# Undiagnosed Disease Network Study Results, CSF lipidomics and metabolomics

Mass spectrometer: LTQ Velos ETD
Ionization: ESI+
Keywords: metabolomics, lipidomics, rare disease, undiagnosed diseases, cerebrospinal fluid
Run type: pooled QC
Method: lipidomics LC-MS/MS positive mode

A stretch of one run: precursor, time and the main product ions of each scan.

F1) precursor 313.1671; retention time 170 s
| m/z | rel. int. |
|---|---|
| 137.1794 | 13 |
| 181.1745 | 73 |
| 183.1426 | 38 |
| 195.1523 | 28 |
| 225.1790 | 11 |
| 227.0028 | 100 |
| 231.0919 | 37 |
| 253.1829 | 20 |
| 255.2408 | 52 |
| 269.1417 | 63 |
| 277.1946 | 16 |
| 280.1903 | 17 |
| 281.1167 | 77 |
| 295.2240 | 59 |

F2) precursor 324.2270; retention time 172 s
| m/z | rel. int. |
|---|---|
| 249.2285 | 100 |
| 292.2464 | 1 |

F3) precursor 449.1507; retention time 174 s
| m/z | rel. int. |
|---|---|
| 260.9936 | 8 |
| 337.0254 | 56 |
| 393.0883 | 100 |
| 449.1464 | 13 |

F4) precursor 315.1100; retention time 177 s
| m/z | rel. int. |
|---|---|
| 121.0656 | 47 |
| 163.0403 | 17 |
| 164.9210 | 18 |
| 165.0915 | 16 |
| 166.8754 | 15 |
| 183.0645 | 20 |
| 187.1140 | 17 |
| 226.1799 | 48 |
| 241.0973 | 28 |
| 255.1140 | 62 |
| 255.1599 | 23 |
| 283.0148 | 23 |
| 283.1086 | 100 |
| 297.1880 | 34 |

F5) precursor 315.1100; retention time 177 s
| m/z | rel. int. |
|---|---|
| 133.1038 | 12 |
| 165.1469 | 14 |
| 187.1740 | 17 |
| 209.1994 | 20 |
| 226.1381 | 16 |
| 227.1826 | 16 |
| 255.2006 | 60 |
| 269.2425 | 34 |
| 271.1831 | 13 |
| 272.2784 | 12 |
| 273.2268 | 19 |
| 283.1245 | 80 |
| 297.1800 | 100 |
| 298.2708 | 28 |

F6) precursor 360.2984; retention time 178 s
| m/z | rel. int. |
|---|---|
| 270.1909 | 100 |
| 278.0739 | 2 |
| 285.2225 | 1 |
| 290.2675 | 1 |
| 299.0963 | 2 |
| 300.0438 | 11 |
| 301.2613 | 2 |
| 302.2143 | 2 |
| 325.1870 | 3 |
| 328.2551 | 17 |
| 342.2593 | 4 |
| 343.1880 | 12 |

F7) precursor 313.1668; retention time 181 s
| m/z | rel. int. |
|---|---|
| 181.0844 | 34 |
| 183.0634 | 14 |
| 195.1011 | 5 |
| 209.0797 | 5 |
| 219.1060 | 5 |
| 220.1115 | 10 |
| 249.0668 | 98 |
| 271.1688 | 10 |
| 280.1329 | 19 |
| 281.0930 | 100 |
| 281.1378 | 15 |
| 294.2616 | 6 |
| 295.1687 | 10 |
| 296.2225 | 6 |

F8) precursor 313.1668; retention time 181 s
| m/z | rel. int. |
|---|---|
| 123.1498 | 2 |
| 181.0845 | 7 |
| 183.1674 | 4 |
| 225.1619 | 4 |
| 239.1846 | 3 |
| 253.1747 | 6 |
| 255.1815 | 6 |
| 267.2726 | 3 |
| 277.2370 | 2 |
| 279.3195 | 3 |
| 280.1864 | 16 |
| 281.0929 | 100 |
| 285.2392 | 4 |
| 295.1584 | 28 |

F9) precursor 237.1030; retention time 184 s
| m/z | rel. int. |
|---|---|
| 104.1369 | 22 |
| 132.0619 | 23 |
| 167.0737 | 10 |
| 177.1544 | 16 |
| 179.0978 | 17 |
| 181.1068 | 20 |
| 191.1638 | 12 |
| 194.1180 | 78 |
| 195.1140 | 10 |
| 200.2570 | 13 |
| 201.2204 | 9 |
| 205.1060 | 11 |
| 219.0730 | 100 |
| 220.1424 | 15 |

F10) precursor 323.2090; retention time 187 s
| m/z | rel. int. |
|---|---|
| 123.1391 | 7 |
| 179.0714 | 6 |
| 209.0684 | 9 |
| 223.2452 | 5 |
| 235.2255 | 9 |
| 263.2735 | 23 |
| 265.2440 | 15 |
| 277.2046 | 17 |
| 281.1835 | 7 |
| 287.1190 | 19 |
| 291.1232 | 26 |
| 305.1954 | 83 |
| 306.2605 | 8 |
| 323.2054 | 100 |

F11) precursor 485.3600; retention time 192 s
| m/z | rel. int. |
|---|---|
| 102.0892 | 10 |
| 128.0331 | 3 |
| 184.1325 | 100 |
| 302.1812 | 56 |
| 385.2619 | 22 |
| 397.2954 | 2 |
| 405.2893 | 9 |
| 424.3339 | 4 |
| 425.2301 | 3 |
| 427.3394 | 4 |
| 429.2355 | 2 |
| 453.2578 | 2 |
| 467.3468 | 10 |
| 468.3081 | 4 |

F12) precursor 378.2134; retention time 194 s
| m/z | rel. int. |
|---|---|
| 97.1237 | 1 |
| 99.0633 | 2 |
| 113.0687 | 2 |
| 248.1764 | 2 |
| 286.1964 | 2 |
| 301.1705 | 7 |
| 317.1646 | 2 |
| 318.1819 | 16 |
| 343.2763 | 2 |
| 345.3289 | 10 |
| 346.2097 | 100 |
| 360.1422 | 6 |
| 361.2370 | 5 |
| 369.4530 | 2 |

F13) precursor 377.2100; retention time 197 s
| m/z | rel. int. |
|---|---|
| 228.2066 | 2 |
| 285.2640 | 1 |
| 317.2315 | 20 |
| 334.3411 | 2 |
| 335.1854 | 2 |
| 345.1961 | 100 |
| 346.0678 | 1 |
| 359.3030 | 6 |
| 360.2411 | 2 |
| 368.8180 | 2 |

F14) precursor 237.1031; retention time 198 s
| m/z | rel. int. |
|---|---|
| 104.1280 | 16 |
| 109.0549 | 7 |
| 137.1487 | 6 |
| 151.1534 | 4 |
| 177.0860 | 15 |
| 179.0987 | 18 |
| 191.0758 | 10 |
| 193.1826 | 4 |
| 194.0828 | 37 |
| 195.1914 | 9 |
| 201.1895 | 11 |
| 209.2131 | 7 |
| 219.1110 | 100 |
| 220.1532 | 8 |

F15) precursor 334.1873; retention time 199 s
| m/z | rel. int. |
|---|---|
| 97.0555 | 28 |
| 101.0604 | 24 |
| 109.1301 | 16 |
| 113.0909 | 22 |
| 115.1042 | 23 |
| 149.0938 | 19 |
| 167.1891 | 18 |
| 169.0589 | 25 |
| 171.1710 | 23 |
| 298.2079 | 15 |
| 299.1894 | 21 |
| 315.2503 | 18 |
| 316.2390 | 100 |
| 317.1719 | 75 |

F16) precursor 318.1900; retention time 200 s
| m/z | rel. int. |
|---|---|
| 99.0416 | 19 |
| 113.0701 | 5 |
| 115.1083 | 8 |
| 123.1322 | 4 |
| 157.1248 | 29 |
| 169.0940 | 10 |
| 243.1459 | 6 |
| 255.2320 | 5 |
| 258.2867 | 6 |
| 283.1790 | 11 |
| 290.2968 | 6 |
| 299.1925 | 8 |
| 300.1819 | 36 |
| 301.1651 | 100 |

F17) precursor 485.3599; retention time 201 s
| m/z | rel. int. |
|---|---|
| 102.0833 | 11 |
| 123.0971 | 1 |
| 128.0845 | 2 |
| 184.1344 | 55 |
| 284.2229 | 1 |
| 302.2086 | 61 |
| 345.2568 | 1 |
| 384.3426 | 1 |
| 385.2793 | 12 |
| 405.3023 | 5 |
| 424.3282 | 6 |
| 425.2331 | 1 |
| 467.3238 | 2 |
| 485.3546 | 100 |

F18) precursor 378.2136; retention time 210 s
| m/z | rel. int. |
|---|---|
| 99.0654 | 14 |
| 109.1204 | 7 |
| 113.1012 | 14 |
| 115.0908 | 18 |
| 157.0873 | 13 |
| 248.2167 | 10 |
| 315.2167 | 11 |
| 318.2827 | 9 |
| 335.3926 | 9 |
| 343.1935 | 18 |
| 346.3052 | 100 |
| 355.0245 | 8 |
| 360.1758 | 67 |
| 361.2132 | 48 |

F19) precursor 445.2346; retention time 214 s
| m/z | rel. int. |
|---|---|
| 271.2735 | 2 |
| 313.1541 | 3 |
| 357.2076 | 2 |
| 385.1882 | 5 |
| 387.2388 | 3 |
| 401.2905 | 3 |
| 409.1971 | 2 |
| 410.1567 | 2 |
| 413.2132 | 3 |
| 426.6777 | 5 |
| 427.3130 | 37 |
| 428.2930 | 100 |
| 429.0910 | 9 |
| 436.8048 | 3 |

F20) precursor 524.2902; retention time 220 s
| m/z | rel. int. |
|---|---|
| 443.3122 | 2 |
| 444.3775 | 100 |
| 445.4251 | 2 |
| 453.0155 | 4 |
| 459.2139 | 6 |
| 459.9575 | 2 |
| 464.2698 | 5 |
| 465.2684 | 5 |
| 466.1992 | 6 |
| 489.3210 | 2 |
| 506.4085 | 7 |
| 507.0959 | 26 |
| 515.8043 | 36 |
| 516.4142 | 3 |

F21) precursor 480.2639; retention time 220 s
| m/z | rel. int. |
|---|---|
| 164.0470 | 8 |
| 179.0474 | 17 |
| 180.0425 | 27 |
| 181.0256 | 24 |
| 194.0578 | 6 |
| 195.0419 | 12 |
| 283.1115 | 11 |
| 313.1200 | 25 |
| 369.1832 | 61 |
| 395.2673 | 6 |
| 407.1034 | 42 |
| 424.1291 | 61 |
| 463.1662 | 100 |
| 480.2672 | 15 |

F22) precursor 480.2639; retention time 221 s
| m/z | rel. int. |
|---|---|
| 400.3175 | 15 |
| 408.7826 | 2 |
| 415.1173 | 2 |
| 419.3797 | 2 |
| 420.2787 | 3 |
| 421.1617 | 2 |
| 422.2382 | 2 |
| 424.0810 | 11 |
| 425.0724 | 4 |
| 461.4371 | 3 |
| 463.0890 | 100 |
| 463.9589 | 5 |
| 471.6740 | 12 |
| 472.4269 | 4 |

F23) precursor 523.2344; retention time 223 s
| m/z | rel. int. |
|---|---|
| 337.1309 | 6 |
| 415.1625 | 18 |
| 415.8549 | 11 |
| 421.1582 | 7 |
| 433.2278 | 6 |
| 444.4074 | 47 |
| 450.3912 | 7 |
| 458.7536 | 95 |
| 463.1755 | 49 |
| 465.1812 | 89 |
| 491.2367 | 7 |
| 505.1253 | 53 |
| 506.1208 | 27 |
| 514.5865 | 100 |

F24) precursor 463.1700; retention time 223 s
| m/z | rel. int. |
|---|---|
| 147.1176 | 1 |
| 177.0321 | 1 |
| 275.0092 | 16 |
| 351.0408 | 22 |
| 407.1039 | 100 |
| 463.1704 | 54 |

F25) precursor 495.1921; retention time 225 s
| m/z | rel. int. |
|---|---|
| 195.0330 | 2 |
| 313.1216 | 2 |
| 369.2006 | 13 |
| 383.1169 | 1 |
| 439.1617 | 100 |
| 439.9029 | 3 |
| 477.2897 | 1 |
| 490.3602 | 1 |

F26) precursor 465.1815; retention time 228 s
| m/z | rel. int. |
|---|---|
| 331.2385 | 4 |
| 369.2435 | 1 |
| 377.1295 | 3 |
| 387.2074 | 63 |
| 387.9112 | 1 |
| 407.1537 | 2 |
| 408.3105 | 9 |
| 409.1595 | 47 |
| 433.1798 | 100 |
| 447.3969 | 1 |

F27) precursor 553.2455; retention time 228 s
| m/z | rel. int. |
|---|---|
| 202.0181 | 7 |
| 226.1571 | 8 |
| 289.8419 | 8 |
| 313.1214 | 11 |
| 350.3948 | 7 |
| 369.1865 | 14 |
| 419.1516 | 10 |
| 439.1292 | 55 |
| 453.1199 | 12 |
| 472.2232 | 7 |
| 495.1901 | 100 |
| 541.1990 | 7 |

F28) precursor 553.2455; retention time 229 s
| m/z | rel. int. |
|---|---|
| 423.2708 | 3 |
| 439.1637 | 2 |
| 465.1268 | 6 |
| 466.2644 | 2 |
| 479.4186 | 3 |
| 493.4134 | 7 |
| 495.1943 | 100 |
| 509.2806 | 2 |
| 521.3655 | 3 |
| 535.1505 | 17 |
| 536.1621 | 5 |
| 544.1913 | 3 |
| 544.9594 | 2 |
| 553.2412 | 48 |

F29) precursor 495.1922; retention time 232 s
| m/z | rel. int. |
|---|---|
| 195.1108 | 2 |
| 313.1512 | 2 |
| 369.2052 | 12 |
| 383.0923 | 1 |
| 439.1484 | 100 |
| 439.8521 | 3 |
| 495.1933 | 51 |

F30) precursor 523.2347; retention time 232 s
| m/z | rel. int. |
|---|---|
| 116.8767 | 19 |
| 120.8609 | 16 |
| 133.0868 | 100 |
| 198.9198 | 16 |
| 300.8186 | 16 |
| 323.2446 | 16 |
| 380.8825 | 20 |
| 387.1987 | 33 |
| 433.1542 | 51 |
| 443.2274 | 34 |
| 445.3586 | 18 |
| 463.1658 | 21 |
| 465.1826 | 22 |
| 488.7901 | 20 |

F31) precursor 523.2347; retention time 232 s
| m/z | rel. int. |
|---|---|
| 321.8392 | 3 |
| 337.2014 | 2 |
| 420.9469 | 3 |
| 443.3647 | 3 |
| 458.7861 | 4 |
| 463.1834 | 12 |
| 465.2090 | 49 |
| 470.9014 | 2 |
| 476.8433 | 3 |
| 487.4523 | 2 |
| 505.2434 | 22 |
| 506.3228 | 10 |
| 514.7806 | 100 |
| 515.5285 | 3 |

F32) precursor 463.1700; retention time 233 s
| m/z | rel. int. |
|---|---|
| 147.1175 | 1 |
| 177.0321 | 1 |
| 275.0091 | 14 |
| 351.0407 | 21 |
| 407.1038 | 100 |
| 463.1722 | 75 |

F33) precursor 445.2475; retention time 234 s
| m/z | rel. int. |
|---|---|
| 269.1508 | 3 |
| 313.2379 | 4 |
| 357.1917 | 4 |
| 387.2803 | 5 |
| 399.2360 | 4 |
| 401.3332 | 3 |
| 409.3625 | 5 |
| 410.2885 | 3 |
| 413.3979 | 4 |
| 427.3087 | 79 |
| 428.3323 | 100 |
| 429.2490 | 16 |
| 436.7984 | 7 |
| 445.2424 | 52 |

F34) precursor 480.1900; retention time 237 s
| m/z | rel. int. |
|---|---|
| 369.2065 | 1 |
| 400.2539 | 13 |
| 423.1933 | 2 |
| 424.1384 | 15 |
| 461.3417 | 2 |
| 462.4792 | 9 |
| 463.1898 | 100 |
| 464.0166 | 1 |
| 471.0584 | 21 |
| 471.8650 | 13 |
| 480.1892 | 25 |

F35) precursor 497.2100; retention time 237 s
| m/z | rel. int. |
|---|---|
| 195.0424 | 19 |
| 197.0582 | 23 |
| 245.0948 | 26 |
| 301.1571 | 18 |
| 313.1213 | 11 |
| 314.1243 | 22 |
| 369.1841 | 16 |
| 370.1871 | 65 |
| 371.1898 | 41 |
| 401.2101 | 26 |
| 419.2208 | 15 |
| 439.1293 | 21 |
| 440.1328 | 100 |
| 441.1348 | 81 |

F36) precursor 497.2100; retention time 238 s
| m/z | rel. int. |
|---|---|
| 197.0113 | 14 |
| 301.0702 | 2 |
| 370.2952 | 3 |
| 371.3012 | 3 |
| 401.2215 | 45 |
| 409.1878 | 2 |
| 419.2193 | 100 |
| 439.1662 | 7 |
| 440.1643 | 23 |
| 441.1455 | 23 |
| 447.1605 | 23 |
| 455.0055 | 3 |
| 465.2036 | 59 |
| 479.2427 | 29 |

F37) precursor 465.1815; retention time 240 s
| m/z | rel. int. |
|---|---|
| 331.1276 | 4 |
| 369.2628 | 1 |
| 377.1676 | 3 |
| 387.1877 | 65 |
| 407.2080 | 2 |
| 408.2395 | 8 |
| 409.1207 | 57 |
| 433.1228 | 100 |
| 433.7760 | 2 |
| 447.2188 | 1 |
| 465.1857 | 7 |

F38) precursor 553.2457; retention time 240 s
| m/z | rel. int. |
|---|---|
| 91.9873 | 7 |
| 127.8416 | 8 |
| 133.0867 | 21 |
| 134.8920 | 8 |
| 195.0681 | 8 |
| 211.8823 | 7 |
| 234.9249 | 7 |
| 369.1804 | 19 |
| 424.1883 | 8 |
| 436.0676 | 10 |
| 439.1309 | 37 |
| 465.2600 | 11 |
| 495.1931 | 100 |

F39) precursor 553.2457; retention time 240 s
| m/z | rel. int. |
|---|---|
| 423.3138 | 2 |
| 465.3610 | 2 |
| 474.8555 | 2 |
| 481.1241 | 2 |
| 493.3193 | 6 |
| 495.2387 | 100 |
| 506.0453 | 2 |
| 513.7054 | 3 |
| 517.3635 | 2 |
| 535.1816 | 13 |
| 536.4146 | 2 |
| 544.3000 | 4 |
| 545.0311 | 2 |
| 548.7517 | 4 |

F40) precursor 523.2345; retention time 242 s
| m/z | rel. int. |
|---|---|
| 421.3597 | 4 |
| 435.3191 | 5 |
| 461.1109 | 6 |
| 463.1938 | 24 |
| 463.9130 | 5 |
| 465.1703 | 100 |
| 466.1569 | 5 |
| 469.6954 | 5 |
| 479.3773 | 4 |
| 480.7087 | 4 |
| 505.0179 | 22 |
| 506.1425 | 28 |
| 513.6241 | 5 |
| 514.6909 | 22 |

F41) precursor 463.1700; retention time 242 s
| m/z | rel. int. |
|---|---|
| 147.1176 | 1 |
| 177.0320 | 1 |
| 275.0091 | 12 |
| 351.0406 | 21 |
| 407.1036 | 100 |
| 463.1671 | 29 |

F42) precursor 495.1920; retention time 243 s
| m/z | rel. int. |
|---|---|
| 195.0230 | 2 |
| 313.1136 | 2 |
| 369.1933 | 13 |
| 383.0453 | 1 |
| 439.1049 | 100 |
| 439.8037 | 3 |

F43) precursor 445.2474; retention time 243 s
| m/z | rel. int. |
|---|---|
| 183.1829 | 2 |
| 311.0509 | 2 |
| 313.2337 | 3 |
| 385.1169 | 5 |
| 387.2091 | 5 |
| 389.1539 | 2 |
| 399.2282 | 2 |
| 409.3649 | 4 |
| 410.2976 | 2 |
| 415.2848 | 1 |
| 427.3508 | 49 |
| 428.3086 | 100 |
| 429.1885 | 7 |
| 436.9036 | 4 |

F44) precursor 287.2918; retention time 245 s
| m/z | rel. int. |
|---|---|
| 104.0765 | 8 |
| 128.1233 | 13 |
| 147.0861 | 100 |
| 269.1478 | 16 |

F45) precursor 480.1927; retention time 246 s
| m/z | rel. int. |
|---|---|
| 423.1899 | 2 |
| 424.1490 | 4 |
| 461.5082 | 2 |
| 463.1927 | 100 |
| 463.8829 | 3 |
| 471.7874 | 12 |
| 472.4627 | 1 |

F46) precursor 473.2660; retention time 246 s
| m/z | rel. int. |
|---|---|
| 329.2486 | 2 |
| 353.0161 | 2 |
| 360.2494 | 2 |
| 385.2620 | 2 |
| 409.1907 | 3 |
| 409.9910 | 2 |
| 413.3087 | 2 |
| 425.3660 | 21 |
| 426.1947 | 2 |
| 427.3613 | 4 |
| 455.1170 | 10 |
| 456.1271 | 5 |
| 464.9200 | 2 |
| 467.4197 | 100 |

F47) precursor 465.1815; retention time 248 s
| m/z | rel. int. |
|---|---|
| 331.1891 | 4 |
| 369.3136 | 1 |
| 377.1225 | 3 |
| 387.2077 | 64 |
| 387.8129 | 2 |
| 407.2377 | 1 |
| 408.1857 | 7 |
| 409.1698 | 52 |
| 433.1613 | 100 |
| 433.8476 | 3 |

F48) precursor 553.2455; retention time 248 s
| m/z | rel. int. |
|---|---|
| 110.9367 | 7 |
| 133.0866 | 11 |
| 204.0722 | 9 |
| 247.8088 | 7 |
| 369.1844 | 21 |
| 439.1259 | 37 |
| 445.0682 | 6 |
| 457.7519 | 7 |
| 495.1926 | 100 |
| 503.0710 | 7 |
| 510.6512 | 7 |
| 535.9445 | 6 |

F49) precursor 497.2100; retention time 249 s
| m/z | rel. int. |
|---|---|
| 181.0268 | 36 |
| 195.0425 | 36 |
| 197.0583 | 17 |
| 245.0949 | 39 |
| 313.1212 | 24 |
| 314.1247 | 46 |
| 315.1268 | 27 |
| 369.1840 | 26 |
| 370.1871 | 80 |
| 371.1900 | 70 |
| 401.2109 | 18 |
| 439.1298 | 20 |
| 440.1331 | 100 |
| 441.1352 | 95 |

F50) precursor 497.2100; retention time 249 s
| m/z | rel. int. |
|---|---|
| 197.0744 | 14 |
| 245.0812 | 2 |
| 301.1607 | 3 |
| 370.2302 | 4 |
| 371.2228 | 4 |
| 401.2351 | 47 |
| 409.1623 | 2 |
| 419.2090 | 100 |
| 439.1805 | 9 |
| 440.1741 | 35 |
| 441.1484 | 30 |
| 447.1698 | 22 |
| 465.1885 | 59 |
| 479.2109 | 29 |

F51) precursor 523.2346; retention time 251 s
| m/z | rel. int. |
|---|---|
| 221.7485 | 2 |
| 411.1887 | 3 |
| 463.1433 | 18 |
| 464.0337 | 4 |
| 465.2192 | 100 |
| 467.1285 | 2 |
| 470.9072 | 6 |
| 480.9056 | 6 |
| 482.0928 | 3 |
| 485.3266 | 4 |
| 487.3409 | 2 |
| 495.3180 | 2 |
| 505.3058 | 12 |
| 506.3217 | 4 |

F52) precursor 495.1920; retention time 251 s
| m/z | rel. int. |
|---|---|
| 195.0390 | 2 |
| 313.1064 | 2 |
| 369.2075 | 12 |
| 439.1322 | 100 |
| 439.8387 | 4 |

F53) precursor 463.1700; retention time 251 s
| m/z | rel. int. |
|---|---|
| 147.1176 | 1 |
| 177.0319 | 1 |
| 275.0092 | 12 |
| 351.0407 | 21 |
| 407.1038 | 100 |
| 463.1667 | 25 |

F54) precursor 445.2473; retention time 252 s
| m/z | rel. int. |
|---|---|
| 255.1283 | 17 |
| 313.0593 | 10 |
| 327.1831 | 11 |
| 357.2168 | 15 |
| 385.2946 | 10 |
| 387.2450 | 16 |
| 389.4266 | 13 |
| 409.2863 | 10 |
| 413.4695 | 18 |
| 426.2661 | 13 |
| 427.2747 | 100 |
| 428.4238 | 30 |
| 429.1426 | 45 |
| 436.8810 | 10 |

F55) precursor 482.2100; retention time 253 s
| m/z | rel. int. |
|---|---|
| 297.2085 | 3 |
| 419.5097 | 5 |
| 420.2279 | 2 |
| 422.2185 | 2 |
| 423.1431 | 3 |
| 424.5212 | 3 |
| 425.2109 | 3 |
| 440.1269 | 13 |
| 440.7606 | 2 |
| 447.3685 | 2 |
| 463.3581 | 2 |
| 464.4714 | 17 |
| 465.2345 | 100 |
| 472.8519 | 3 |

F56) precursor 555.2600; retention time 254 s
| m/z | rel. int. |
|---|---|
| 437.3610 | 1 |
| 481.4792 | 2 |
| 487.0703 | 1 |
| 492.8390 | 17 |
| 493.4929 | 4 |
| 495.2690 | 7 |
| 496.2589 | 14 |
| 497.2140 | 100 |
| 502.8860 | 7 |
| 513.4169 | 6 |
| 536.3765 | 1 |
| 537.3704 | 4 |
| 546.1670 | 1 |
| 546.8925 | 2 |

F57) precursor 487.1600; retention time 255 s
| m/z | rel. int. |
|---|---|
| 439.9291 | 2 |
| 469.3400 | 1 |
| 478.2727 | 1 |
| 482.0660 | 5 |
| 487.1660 | 100 |

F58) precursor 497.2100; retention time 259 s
| m/z | rel. int. |
|---|---|
| 197.0410 | 13 |
| 245.1808 | 1 |
| 301.1549 | 3 |
| 370.2597 | 1 |
| 371.1814 | 2 |
| 401.2042 | 43 |
| 409.1244 | 1 |
| 419.1980 | 100 |
| 439.1362 | 3 |
| 440.1654 | 11 |
| 441.1483 | 14 |
| 447.1554 | 22 |
| 465.1799 | 56 |
| 479.1950 | 26 |

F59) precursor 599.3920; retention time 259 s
| m/z | rel. int. |
|---|---|
| 159.0777 | 7 |
| 184.1482 | 26 |
| 216.1337 | 88 |
| 298.2175 | 100 |
| 298.8199 | 4 |
| 302.2345 | 41 |
| 385.3203 | 68 |
| 416.2685 | 43 |
| 424.4155 | 4 |
| 467.4018 | 89 |
| 499.3312 | 24 |
| 537.0173 | 5 |
| 538.4170 | 5 |
| 546.8062 | 7 |

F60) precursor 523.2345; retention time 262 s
| m/z | rel. int. |
|---|---|
| 241.1828 | 1 |
| 349.3565 | 1 |
| 391.2895 | 1 |
| 395.2517 | 2 |
| 425.2196 | 1 |
| 435.3857 | 2 |
| 463.2948 | 20 |
| 465.1871 | 100 |
| 465.9555 | 5 |
| 479.4925 | 1 |
| 491.3381 | 1 |
| 505.3803 | 3 |
| 506.3344 | 3 |
| 514.6733 | 3 |
